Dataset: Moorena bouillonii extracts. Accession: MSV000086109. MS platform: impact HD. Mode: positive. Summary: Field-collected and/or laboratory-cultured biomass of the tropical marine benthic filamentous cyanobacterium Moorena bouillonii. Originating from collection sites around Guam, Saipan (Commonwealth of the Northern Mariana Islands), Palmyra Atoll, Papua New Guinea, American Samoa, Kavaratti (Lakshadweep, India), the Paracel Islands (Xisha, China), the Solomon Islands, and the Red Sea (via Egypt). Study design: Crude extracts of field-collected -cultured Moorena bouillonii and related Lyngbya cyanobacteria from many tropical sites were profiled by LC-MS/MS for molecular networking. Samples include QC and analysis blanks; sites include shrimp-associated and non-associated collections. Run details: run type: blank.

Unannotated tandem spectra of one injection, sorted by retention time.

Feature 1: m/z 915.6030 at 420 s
msms = [(262.1274, 10), (376.1993, 4), (503.3101, 4), (531.2353, 9), (559.2385, 6), (577.2805, 14), (578.2849, 6), (589.2392, 6), (590.2487, 4), (591.2599, 76), (592.2634, 31), (593.2659, 6), (607.2577, 7), (608.2565, 4), (616.3938, 7), (621.2698, 17), (622.2735, 4), (636.2948, 12), (637.3010, 47), (638.3026, 18), (639.2850, 18), (640.2787, 6), (641.2978, 4), (869.5621, 9), (870.5601, 6), (912.7053, 100), (913.7087, 63), (915.6032, 32)]

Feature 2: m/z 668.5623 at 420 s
msms = [(86.0646, 4), (116.0243, 5), (131.0224, 4), (173.0383, 9), (191.0503, 4), (283.2506, 91), (284.2559, 20), (309.2677, 4), (311.2839, 100), (312.2859, 26), (342.1981, 5), (374.2603, 26), (375.2600, 8), (380.2484, 6), (398.2647, 3), (414.3673, 4), (430.3123, 8), (431.3124, 4), (585.5588, 4), (594.4822, 4), (650.5535, 28), (651.5538, 22), (652.5626, 4), (665.5690, 4), (666.5327, 10), (666.6015, 11), (666.6874, 8), (668.5609, 91)]

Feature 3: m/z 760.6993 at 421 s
msms = [(105.0409, 2), (121.0756, 2), (142.0990, 2), (166.9305, 1), (363.2835, 2), (420.2126, 4), (422.1996, 1), (456.1824, 3), (458.1791, 1), (483.3881, 1), (584.2666, 2), (585.2649, 2), (593.2781, 2), (598.7526, 1), (614.2769, 3), (619.2929, 5), (619.5304, 2), (623.2834, 2), (639.6090, 2), (641.6212, 13), (642.6249, 5), (706.4669, 2), (709.4720, 2), (757.6045, 4), (757.7528, 5), (758.6850, 11), (758.7482, 10), (760.6995, 100)]

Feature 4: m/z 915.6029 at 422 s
msms = [(262.1279, 6), (503.3062, 3), (531.2374, 7), (532.2414, 3), (559.2314, 6), (560.2339, 3), (577.2811, 12), (578.2802, 5), (589.2480, 5), (591.2582, 68), (592.2634, 26), (593.2654, 7), (607.2520, 6), (616.3998, 6), (621.2676, 10), (622.2723, 5), (636.2965, 6), (637.3008, 36), (638.3011, 21), (639.2849, 16), (640.2869, 6), (641.3015, 3), (869.5599, 9), (870.5682, 5), (912.7053, 100), (913.5822, 3), (913.7070, 63), (915.6011, 30)]

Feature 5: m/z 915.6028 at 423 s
msms = [(262.1281, 8), (531.2389, 7), (551.2616, 3), (559.2322, 9), (577.2788, 15), (578.2840, 6), (589.2478, 3), (590.2519, 5), (591.2599, 65), (592.2618, 31), (593.2617, 5), (607.2538, 8), (616.3942, 4), (621.2703, 17), (622.2714, 5), (636.2942, 11), (637.3015, 43), (638.3064, 16), (639.2822, 15), (640.2872, 5), (641.2829, 3), (641.3127, 4), (869.5614, 9), (870.5709, 4), (912.7068, 100), (913.5928, 4), (913.7087, 59), (915.6017, 28)]

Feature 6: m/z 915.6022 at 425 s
msms = [(262.1273, 7), (376.2015, 3), (531.2369, 9), (532.2355, 3), (559.2359, 12), (577.2805, 17), (578.2780, 6), (589.2424, 4), (590.2479, 4), (591.2593, 87), (592.2631, 38), (593.2708, 7), (607.2548, 4), (616.3907, 7), (617.4007, 3), (621.2722, 13), (622.2744, 6), (636.2947, 11), (637.3011, 44), (638.3065, 17), (639.2848, 20), (640.2867, 6), (641.2883, 4), (869.5640, 12), (870.5679, 8), (912.7064, 100), (913.7086, 62), (915.6038, 37)]

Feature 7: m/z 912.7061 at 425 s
msms = [(531.2369, 9), (537.2256, 12), (538.2252, 6), (555.2367, 8), (556.2379, 5), (559.2327, 7), (577.2816, 13), (578.2874, 4), (581.2142, 8), (587.2596, 6), (591.2596, 66), (592.2618, 20), (607.2568, 5), (613.2423, 5), (614.2446, 4), (616.3951, 7), (621.2707, 6), (631.2537, 41), (632.2560, 20), (633.2570, 4), (636.2943, 11), (637.3025, 38), (638.2996, 10), (639.2812, 11), (869.5593, 13), (909.5552, 30), (910.5565, 22), (912.7051, 100)]

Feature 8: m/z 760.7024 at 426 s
msms = [(122.0703, 2), (147.0957, 2), (363.2809, 3), (406.3398, 2), (420.2043, 2), (543.2618, 2), (559.2734, 2), (584.2661, 3), (584.7670, 3), (585.2694, 2), (598.2767, 2), (614.2775, 4), (619.2922, 3), (623.2861, 4), (627.6130, 2), (639.6107, 2), (641.6265, 10), (642.6309, 5), (670.4722, 2), (705.5078, 2), (706.4862, 2), (757.6006, 3), (757.6845, 3), (757.7466, 4), (758.6033, 3), (758.6877, 9), (758.7509, 12), (760.7009, 100)]

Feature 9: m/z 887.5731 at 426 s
msms = [(503.2420, 2), (515.2403, 2), (531.2376, 12), (532.2402, 4), (536.2397, 1), (548.2407, 3), (549.2473, 9), (550.2518, 3), (559.2328, 9), (560.2349, 3), (575.2647, 1), (590.2527, 2), (591.2596, 100), (592.2625, 40), (593.2656, 9), (594.2662, 1), (607.2543, 1), (608.2628, 14), (609.2701, 48), (610.2739, 19), (611.2775, 3), (869.5617, 10), (870.5652, 7), (871.5687, 2), (885.5583, 1), (887.5717, 23)]

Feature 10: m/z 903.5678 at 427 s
msms = [(503.2424, 13), (504.2455, 4), (521.2532, 7), (522.2542, 3), (537.2479, 20), (538.2551, 37), (539.2590, 12), (540.2604, 2), (547.2344, 2), (565.2442, 35), (566.2467, 14), (567.2507, 3), (581.2739, 13), (582.2783, 5), (606.2483, 5), (607.2548, 19), (608.2582, 8), (609.2610, 2), (624.2581, 10), (625.2657, 100), (626.2692, 40), (627.2712, 8), (799.5571, 3), (800.5598, 2), (885.5571, 25), (886.5617, 15), (887.5656, 5), (903.5681, 95)]

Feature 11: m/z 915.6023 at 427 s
msms = [(262.1295, 11), (503.3039, 5), (531.2352, 8), (532.2396, 4), (551.2671, 4), (559.2303, 10), (560.2367, 5), (577.2811, 16), (578.2817, 7), (590.2554, 4), (591.2595, 94), (592.2642, 32), (593.2630, 7), (607.2501, 6), (616.3905, 4), (621.2694, 14), (622.2747, 5), (636.2933, 10), (637.3022, 49), (638.3029, 19), (639.2836, 14), (640.2842, 7), (641.2902, 4), (869.5588, 12), (870.5667, 7), (912.7060, 100), (913.7068, 63), (915.6002, 38)]

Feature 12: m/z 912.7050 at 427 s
msms = [(262.1288, 9), (531.2379, 8), (537.2258, 17), (538.2245, 7), (555.2351, 12), (556.2346, 6), (559.2357, 6), (577.2785, 16), (578.2814, 5), (581.2172, 10), (582.2220, 5), (587.2618, 10), (591.2592, 78), (592.2656, 20), (613.2413, 10), (614.2466, 5), (616.3926, 6), (621.2686, 6), (631.2531, 54), (632.2575, 28), (636.2961, 10), (637.3005, 38), (638.3058, 13), (639.2895, 8), (869.5580, 10), (909.5524, 41), (910.5546, 29), (912.7071, 100)]

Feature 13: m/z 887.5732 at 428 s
msms = [(503.2419, 1), (515.2421, 2), (531.2372, 11), (532.2411, 4), (536.2419, 1), (548.2411, 4), (549.2474, 8), (550.2504, 3), (559.2332, 9), (560.2366, 3), (575.2632, 1), (590.2514, 2), (591.2598, 100), (592.2629, 42), (593.2653, 8), (594.2712, 1), (608.2630, 15), (609.2699, 48), (610.2734, 19), (611.2764, 4), (869.5616, 10), (870.5660, 6), (871.5672, 2), (885.5566, 1), (887.5727, 23)]

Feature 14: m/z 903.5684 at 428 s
msms = [(503.2413, 11), (504.2442, 5), (520.2461, 1), (521.2518, 8), (522.2562, 3), (537.2479, 21), (538.2549, 37), (539.2587, 12), (540.2606, 2), (547.2328, 2), (565.2436, 32), (566.2486, 13), (567.2490, 3), (581.2759, 12), (582.2793, 5), (606.2468, 5), (607.2551, 18), (608.2595, 7), (624.2587, 10), (625.2661, 100), (626.2688, 40), (627.2720, 9), (799.5547, 3), (800.5604, 2), (885.5571, 26), (886.5604, 16), (887.5620, 5), (903.5674, 89)]

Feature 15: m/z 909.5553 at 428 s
msms = [(537.2270, 31), (538.2487, 27), (539.2578, 33), (540.2616, 24), (555.2333, 24), (565.2449, 11), (566.2475, 24), (567.2482, 27), (581.2143, 15), (587.2629, 15), (591.2586, 29), (608.2543, 14), (609.2657, 17), (613.2419, 13), (625.2651, 15), (626.2674, 48), (627.2690, 66), (628.2726, 19), (629.2330, 11), (631.2535, 100), (632.2554, 42), (637.3004, 10), (887.5637, 18), (888.5690, 17), (905.5734, 64), (906.5730, 53), (907.5746, 18), (909.5547, 86)]

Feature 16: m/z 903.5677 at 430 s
msms = [(503.2407, 12), (504.2437, 5), (521.2527, 9), (522.2568, 3), (537.2470, 22), (538.2552, 40), (539.2589, 14), (540.2603, 2), (547.2331, 2), (565.2435, 36), (566.2470, 15), (567.2510, 3), (581.2755, 14), (582.2780, 5), (606.2471, 6), (607.2551, 20), (608.2586, 8), (609.2599, 2), (624.2575, 10), (625.2661, 100), (626.2687, 41), (627.2716, 9), (799.5536, 3), (800.5577, 2), (885.5560, 26), (886.5602, 15), (887.5625, 5), (903.5671, 92)]

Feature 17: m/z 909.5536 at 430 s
msms = [(504.2452, 11), (537.2247, 25), (538.2484, 20), (539.2548, 30), (540.2611, 21), (555.2368, 21), (566.2474, 19), (567.2491, 23), (581.2177, 12), (587.2629, 15), (591.2614, 19), (608.2562, 11), (609.2639, 12), (613.2414, 17), (625.2625, 14), (626.2676, 40), (627.2715, 56), (628.2659, 19), (629.2328, 10), (631.2523, 100), (632.2566, 36), (633.2576, 10), (887.5637, 20), (888.5641, 12), (905.5750, 54), (906.5741, 42), (907.5497, 10), (909.5538, 69)]

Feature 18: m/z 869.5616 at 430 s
msms = [(123.0141, 2), (533.2523, 3), (534.2664, 2), (565.2441, 2), (577.2773, 2), (591.2581, 46), (592.2628, 28), (593.2712, 21), (594.2781, 7), (595.2808, 4), (597.2645, 2), (866.6629, 2), (866.7136, 2), (867.7686, 2), (869.5620, 100)]

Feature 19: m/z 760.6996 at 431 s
msms = [(105.0423, 2), (122.0701, 2), (363.2799, 1), (483.3941, 2), (484.3942, 1), (584.2725, 6), (585.2689, 3), (598.2592, 2), (614.2782, 5), (614.7763, 3), (619.2914, 1), (623.7934, 2), (624.2822, 2), (641.6207, 11), (642.6290, 6), (643.6229, 2), (670.4830, 2), (674.2223, 1), (705.5018, 2), (706.4694, 2), (707.4475, 2), (708.4553, 1), (757.6261, 5), (757.7196, 5), (758.5986, 2), (758.6904, 11), (758.7440, 8), (760.6990, 100)]

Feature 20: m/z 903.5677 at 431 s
msms = [(494.2621, 2), (503.2415, 12), (504.2442, 5), (521.2514, 9), (522.2569, 3), (537.2469, 22), (538.2547, 39), (539.2583, 13), (540.2614, 2), (547.2314, 2), (565.2429, 36), (566.2468, 14), (567.2489, 3), (581.2744, 13), (582.2770, 5), (606.2476, 6), (607.2539, 19), (608.2575, 8), (624.2579, 10), (625.2654, 100), (626.2693, 40), (627.2700, 8), (799.5546, 3), (800.5576, 2), (885.5562, 25), (886.5591, 16), (887.5631, 5), (903.5668, 92)]

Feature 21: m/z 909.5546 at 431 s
msms = [(537.2269, 28), (538.2485, 21), (539.2573, 33), (540.2601, 18), (555.2355, 22), (556.2402, 9), (566.2465, 19), (567.2503, 19), (581.2131, 13), (587.2616, 14), (591.2592, 15), (609.2589, 12), (613.2425, 20), (614.2478, 9), (625.2646, 16), (626.2668, 45), (627.2714, 50), (628.2729, 18), (629.2363, 10), (631.2521, 100), (632.2554, 44), (637.3009, 9), (887.5664, 20), (888.5621, 13), (905.5729, 53), (906.5764, 41), (907.5687, 12), (909.5544, 88)]

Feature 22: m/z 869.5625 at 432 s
msms = [(117.0434, 1), (531.2382, 1), (533.2503, 4), (534.2584, 2), (557.5245, 1), (577.2729, 2), (591.2605, 46), (592.2638, 26), (593.2757, 17), (594.2802, 5), (595.2840, 4), (866.6126, 2), (866.6971, 1), (866.7855, 2), (867.7145, 3), (867.8214, 1), (869.5622, 100)]

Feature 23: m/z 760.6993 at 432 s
msms = [(105.0421, 2), (235.1182, 1), (363.2801, 2), (483.3922, 3), (542.7527, 1), (559.2693, 2), (584.2717, 2), (584.7694, 3), (585.2661, 1), (593.2816, 2), (599.5756, 2), (614.2731, 1), (614.7838, 2), (619.2839, 2), (620.2863, 2), (623.7850, 2), (641.6201, 12), (642.6259, 8), (705.4969, 1), (706.4536, 3), (707.4593, 1), (708.4454, 2), (757.5192, 2), (757.5984, 4), (757.6517, 4), (757.7296, 4), (758.6887, 12), (760.7010, 100)]

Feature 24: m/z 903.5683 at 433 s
msms = [(503.2415, 13), (504.2448, 5), (521.2522, 8), (522.2554, 3), (537.2480, 21), (538.2546, 39), (539.2590, 11), (540.2610, 3), (547.2326, 2), (565.2439, 34), (566.2473, 13), (567.2515, 3), (581.2755, 14), (582.2779, 5), (606.2466, 5), (607.2545, 18), (608.2582, 7), (609.2586, 2), (624.2576, 9), (625.2657, 100), (626.2690, 40), (627.2709, 8), (799.5543, 3), (800.5578, 2), (885.5565, 24), (886.5609, 16), (887.5645, 5), (903.5673, 87)]

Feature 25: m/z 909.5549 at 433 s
msms = [(537.2273, 26), (538.2440, 14), (539.2565, 26), (540.2594, 13), (555.2349, 20), (556.2396, 6), (566.2449, 16), (567.2473, 16), (581.2167, 11), (582.2749, 6), (583.2784, 6), (587.2599, 12), (591.2585, 15), (609.2590, 7), (613.2440, 16), (625.2645, 10), (626.2690, 33), (627.2711, 38), (628.2747, 14), (631.2528, 100), (632.2555, 37), (633.2592, 7), (887.5651, 14), (888.5641, 6), (905.5724, 39), (906.5748, 34), (907.5682, 8), (909.5544, 68)]

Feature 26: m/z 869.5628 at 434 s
msms = [(349.1924, 2), (531.2385, 2), (532.2449, 1), (533.2519, 4), (534.2533, 2), (549.2460, 2), (551.2889, 2), (577.2789, 2), (589.2129, 2), (591.2581, 68), (592.2617, 27), (593.2727, 22), (594.2735, 10), (595.2632, 3), (597.2678, 2), (866.6154, 1), (866.6739, 2), (866.7514, 3), (867.5002, 2), (867.5628, 2), (867.7048, 2), (869.5605, 100)]

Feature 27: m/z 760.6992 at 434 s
msms = [(105.0409, 2), (111.0898, 2), (153.0329, 2), (207.0820, 2), (363.2787, 2), (364.2852, 1), (461.3427, 2), (483.3879, 3), (584.2898, 2), (584.7654, 3), (593.2634, 2), (599.5814, 2), (614.2774, 3), (619.2952, 3), (623.2869, 2), (624.2841, 2), (641.6247, 15), (642.6240, 5), (705.5032, 2), (708.4548, 2), (753.9172, 2), (756.7379, 2), (757.5566, 3), (757.6530, 6), (758.5314, 2), (758.6832, 12), (758.7459, 13), (760.6986, 100)]

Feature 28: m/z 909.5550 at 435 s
msms = [(537.2256, 26), (538.2463, 16), (539.2559, 21), (540.2600, 15), (555.2369, 20), (556.2390, 7), (566.2467, 12), (567.2476, 12), (581.2163, 13), (587.2618, 15), (591.2608, 13), (608.2541, 9), (609.2623, 8), (613.2412, 19), (614.2468, 7), (625.2642, 10), (626.2663, 29), (627.2704, 36), (628.2733, 15), (631.2532, 100), (632.2557, 40), (633.2574, 7), (887.5639, 13), (888.5660, 11), (905.5728, 35), (906.5742, 32), (907.5751, 8), (909.5551, 76)]

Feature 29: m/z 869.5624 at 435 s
msms = [(119.0582, 1), (211.0823, 1), (531.2393, 4), (533.2488, 5), (534.2587, 4), (553.2761, 2), (577.2850, 2), (578.2807, 2), (591.2592, 62), (592.2637, 29), (593.2682, 19), (594.2750, 6), (595.2765, 2), (865.6846, 2), (866.6543, 1), (866.7665, 2), (867.5120, 1), (867.5868, 1), (867.6956, 3), (869.5616, 100)]

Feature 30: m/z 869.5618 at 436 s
msms = [(105.0399, 2), (121.0373, 2), (139.0852, 2), (531.2355, 4), (532.2374, 2), (533.2487, 5), (534.2547, 2), (591.2589, 62), (592.2001, 2), (592.2628, 25), (593.2742, 19), (594.2794, 5), (595.2835, 3), (866.6694, 1), (866.7479, 2), (867.4615, 1), (867.7126, 2), (869.5599, 100)]

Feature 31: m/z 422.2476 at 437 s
msms = [(85.0579, 5), (100.0814, 10), (105.0412, 5), (114.1005, 100), (115.1032, 9), (121.0403, 4), (160.1112, 7), (179.0834, 3), (221.0591, 3), (251.0718, 3), (338.2983, 3), (363.1658, 4), (420.2656, 4), (422.2477, 23)]

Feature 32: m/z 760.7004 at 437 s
msms = [(105.0418, 2), (122.0695, 1), (166.9291, 1), (293.2678, 1), (363.2790, 3), (420.2044, 1), (483.3910, 3), (529.2490, 1), (536.2446, 1), (584.2759, 4), (585.2698, 1), (614.2824, 3), (614.7917, 1), (623.2907, 3), (624.2886, 2), (639.6225, 2), (641.6268, 11), (642.6327, 5), (670.4747, 1), (706.4891, 2), (707.4807, 1), (757.5189, 2), (757.5999, 3), (757.6700, 4), (757.7294, 5), (758.6821, 16), (758.7448, 9), (760.6992, 100)]

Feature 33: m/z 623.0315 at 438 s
msms = [(125.9660, 4), (269.9245, 4), (289.9314, 5), (290.9159, 5), (331.9441, 9), (351.9513, 8), (353.9449, 5), (371.9628, 4), (393.9638, 24), (413.9694, 12), (415.9669, 11), (455.9837, 18), (457.9788, 7), (475.9912, 20), (477.9852, 42), (540.0038, 100), (541.0081, 9), (558.0161, 29), (623.0320, 99)]

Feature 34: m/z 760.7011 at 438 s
msms = [(105.0417, 2), (121.0399, 1), (363.2896, 2), (483.3895, 2), (584.2591, 2), (584.7722, 5), (598.7776, 2), (614.2836, 3), (615.2828, 2), (619.2919, 2), (623.2867, 2), (623.7863, 2), (639.6134, 2), (641.6227, 13), (642.6254, 5), (643.6297, 2), (670.4789, 2), (705.4951, 2), (706.4600, 2), (707.4526, 2), (708.4600, 2), (757.5394, 2), (757.6022, 3), (757.6653, 5), (757.7589, 3), (758.6387, 6), (758.6913, 13), (760.6995, 100)]

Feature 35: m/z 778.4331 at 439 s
msms = [(420.2090, 16), (457.1869, 7), (458.1808, 19), (459.1918, 8), (490.1486, 9), (556.7575, 11), (557.2581, 9), (595.2638, 8), (600.2673, 25), (600.7657, 20), (601.2652, 10), (614.2616, 21), (614.7654, 15), (615.2685, 11), (630.2742, 72), (630.7747, 60), (631.2784, 33), (631.7834, 16), (636.2902, 8), (638.7877, 7), (639.2817, 39), (639.7831, 25), (640.2827, 18), (655.6379, 19), (774.7140, 86), (775.5812, 8), (775.7170, 100), (776.7194, 87)]

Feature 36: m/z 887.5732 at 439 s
msms = [(503.2417, 1), (515.2424, 2), (531.2374, 13), (532.2411, 5), (536.2398, 1), (548.2404, 4), (549.2480, 9), (550.2513, 3), (559.2333, 10), (560.2362, 4), (590.2526, 2), (591.2600, 100), (592.2631, 40), (593.2660, 8), (594.2703, 1), (608.2633, 14), (609.2704, 47), (610.2737, 18), (611.2769, 4), (869.5624, 10), (870.5657, 6), (871.5677, 2), (887.5731, 22)]

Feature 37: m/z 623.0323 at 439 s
msms = [(289.9311, 6), (331.9452, 10), (333.9413, 4), (351.9524, 5), (393.9646, 19), (413.9706, 12), (415.9664, 10), (455.9834, 17), (457.9802, 4), (475.9900, 16), (477.9846, 32), (478.9821, 4), (540.0039, 91), (541.0068, 10), (558.0153, 33), (623.0319, 100)]

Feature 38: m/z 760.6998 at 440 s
msms = [(97.0710, 1), (105.0420, 4), (363.2779, 2), (483.3922, 2), (537.2550, 1), (584.2643, 2), (584.7755, 2), (585.2653, 1), (599.5800, 2), (614.2784, 3), (614.7818, 2), (623.2718, 2), (625.2681, 2), (641.6237, 15), (642.6270, 5), (643.6356, 1), (670.4866, 2), (705.5095, 2), (706.4531, 3), (708.4531, 1), (709.4644, 1), (756.7481, 2), (757.6180, 4), (757.6888, 5), (757.7383, 3), (758.6859, 13), (758.7516, 6), (760.6997, 100)]

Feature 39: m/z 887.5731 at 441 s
msms = [(503.2417, 2), (515.2424, 2), (531.2378, 14), (532.2407, 5), (533.2444, 1), (536.2394, 1), (548.2406, 4), (549.2479, 9), (550.2516, 3), (559.2328, 10), (560.2361, 4), (575.2640, 1), (590.2524, 2), (591.2599, 100), (592.2631, 40), (593.2657, 8), (594.2695, 1), (608.2633, 14), (609.2704, 48), (610.2740, 18), (611.2762, 4), (869.5619, 10), (870.5652, 7), (871.5682, 2), (887.5726, 23)]

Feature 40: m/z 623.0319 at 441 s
msms = [(269.9222, 4), (287.9355, 4), (289.9328, 5), (331.9428, 8), (351.9512, 6), (393.9649, 19), (395.9600, 4), (413.9698, 10), (415.9657, 11), (455.9820, 16), (457.9778, 5), (475.9904, 20), (477.9863, 29), (540.0038, 82), (541.0080, 8), (558.0150, 25), (559.0184, 4), (623.0323, 100)]

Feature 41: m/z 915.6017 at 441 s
msms = [(531.2422, 9), (551.2641, 51), (552.2679, 28), (553.2726, 6), (559.2311, 10), (577.2780, 18), (578.2838, 7), (591.2596, 100), (592.2628, 45), (593.2649, 9), (607.2518, 4), (632.2556, 6), (633.2556, 8), (635.2822, 5), (636.2910, 13), (637.3004, 46), (638.3051, 17), (639.2811, 33), (640.2852, 11), (830.5756, 5), (869.5630, 15), (870.5622, 8), (911.5658, 4), (912.5625, 7), (912.7056, 34), (913.5708, 4), (913.7096, 23), (915.6027, 38)]

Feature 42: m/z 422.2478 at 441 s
msms = [(100.0831, 4), (114.1004, 100), (115.1036, 15), (121.0364, 8), (160.1092, 9), (249.0925, 4), (305.1253, 4), (309.1577, 5), (419.2670, 6), (419.3082, 6), (422.2490, 29)]

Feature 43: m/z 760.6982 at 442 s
msms = [(81.0365, 1), (105.0401, 2), (153.0274, 1), (166.9332, 1), (181.0641, 2), (431.3831, 1), (483.3861, 2), (559.2664, 2), (584.2715, 4), (624.2896, 3), (641.6198, 11), (642.6295, 6), (670.4882, 2), (706.4575, 3), (708.4608, 2), (757.5828, 3), (757.6747, 6), (757.7399, 3), (758.6279, 4), (758.6841, 12), (760.6999, 100)]

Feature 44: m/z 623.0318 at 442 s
msms = [(269.9235, 4), (287.9358, 4), (289.9295, 5), (329.9486, 4), (331.9460, 9), (333.9393, 6), (351.9507, 8), (373.9577, 4), (393.9646, 22), (413.9721, 12), (415.9658, 14), (455.9842, 19), (457.9767, 6), (475.9901, 18), (477.9856, 30), (540.0032, 94), (541.0069, 11), (558.0147, 31), (623.0309, 100)]

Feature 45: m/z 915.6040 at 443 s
msms = [(531.2381, 12), (532.2413, 5), (551.2639, 59), (552.2689, 31), (553.2750, 8), (559.2328, 9), (577.2805, 16), (578.2828, 5), (579.2554, 5), (591.2586, 100), (592.2632, 35), (593.2648, 7), (607.2531, 6), (632.2521, 5), (633.2579, 7), (636.2896, 9), (637.3007, 37), (638.3033, 17), (639.2824, 32), (640.2874, 15), (830.5754, 6), (869.5619, 15), (870.5667, 9), (911.5616, 5), (912.5643, 7), (912.7051, 23), (913.7126, 17), (915.6021, 35)]

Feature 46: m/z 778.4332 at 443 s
msms = [(420.2050, 13), (454.1728, 9), (456.1833, 13), (458.1823, 14), (490.1442, 11), (497.4041, 9), (556.7570, 14), (586.7735, 10), (592.2647, 9), (595.7813, 10), (600.2600, 23), (600.7667, 19), (614.2663, 20), (614.7644, 25), (630.2740, 64), (630.7761, 72), (631.2756, 39), (635.2809, 10), (636.2927, 13), (639.2800, 22), (639.7809, 14), (640.2858, 11), (655.6418, 19), (656.6346, 10), (774.7149, 100), (775.7184, 92), (776.7194, 87), (778.4318, 13)]

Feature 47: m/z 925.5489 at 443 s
msms = [(503.2419, 16), (515.2404, 7), (520.2482, 5), (521.2507, 27), (559.2297, 5), (565.2449, 44), (566.2889, 15), (571.2285, 7), (591.2573, 25), (592.2604, 8), (593.2765, 54), (594.2918, 6), (603.2571, 6), (606.2456, 12), (607.2556, 32), (647.2425, 7), (650.2773, 7), (651.2800, 27), (652.2873, 12), (653.2982, 100), (799.5557, 39), (800.5619, 15), (801.5540, 5), (821.5378, 8), (822.5409, 5), (843.5467, 7), (885.5553, 55), (925.5477, 20)]

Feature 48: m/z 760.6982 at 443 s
msms = [(105.0408, 1), (122.0688, 1), (363.2821, 3), (420.2083, 2), (559.2751, 1), (584.2768, 2), (584.7783, 1), (599.5766, 1), (619.3024, 1), (623.7866, 2), (641.6226, 13), (642.6270, 4), (670.4739, 2), (672.4645, 1), (706.4634, 4), (708.4453, 2), (718.6565, 1), (756.7389, 1), (757.3785, 1), (757.5482, 2), (757.6167, 4), (757.6761, 3), (757.7391, 3), (758.5258, 2), (758.6809, 14), (760.6995, 100)]

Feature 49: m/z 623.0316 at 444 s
msms = [(125.9654, 5), (267.9288, 4), (269.9232, 4), (289.9316, 6), (290.9127, 4), (311.9376, 4), (329.9468, 4), (331.9430, 12), (333.9381, 5), (351.9533, 8), (353.9499, 4), (373.9566, 4), (393.9637, 23), (395.9558, 4), (413.9705, 14), (415.9677, 13), (455.9831, 14), (457.9788, 5), (475.9887, 20), (477.9855, 35), (540.0038, 89), (541.0067, 10), (558.0157, 33), (623.0316, 100)]

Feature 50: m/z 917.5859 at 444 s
msms = [(531.2352, 14), (532.2437, 5), (551.2635, 73), (552.2697, 40), (553.2756, 12), (559.2316, 9), (577.2803, 16), (578.2825, 4), (579.2552, 4), (591.2605, 100), (592.2634, 40), (593.2648, 7), (607.2546, 9), (608.2607, 4), (636.2946, 11), (637.3038, 35), (638.3023, 19), (639.2819, 44), (640.2864, 23), (641.2916, 5), (830.5765, 7), (831.5796, 4), (869.5603, 15), (870.5607, 9), (871.5660, 4), (914.7026, 4), (915.6008, 33), (917.5875, 46)]

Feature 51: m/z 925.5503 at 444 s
msms = [(503.2384, 23), (515.2400, 7), (521.2525, 24), (543.2388, 6), (559.2324, 7), (565.2439, 40), (566.2856, 14), (571.2329, 8), (591.2589, 22), (592.2645, 5), (593.2767, 54), (594.2814, 6), (603.2581, 9), (606.2475, 10), (607.2546, 32), (647.2431, 7), (650.2720, 7), (651.2822, 22), (652.2851, 11), (653.2979, 100), (654.2996, 6), (799.5555, 47), (800.5601, 20), (801.5632, 6), (821.5340, 7), (843.5458, 7), (885.5564, 56), (925.5486, 22)]
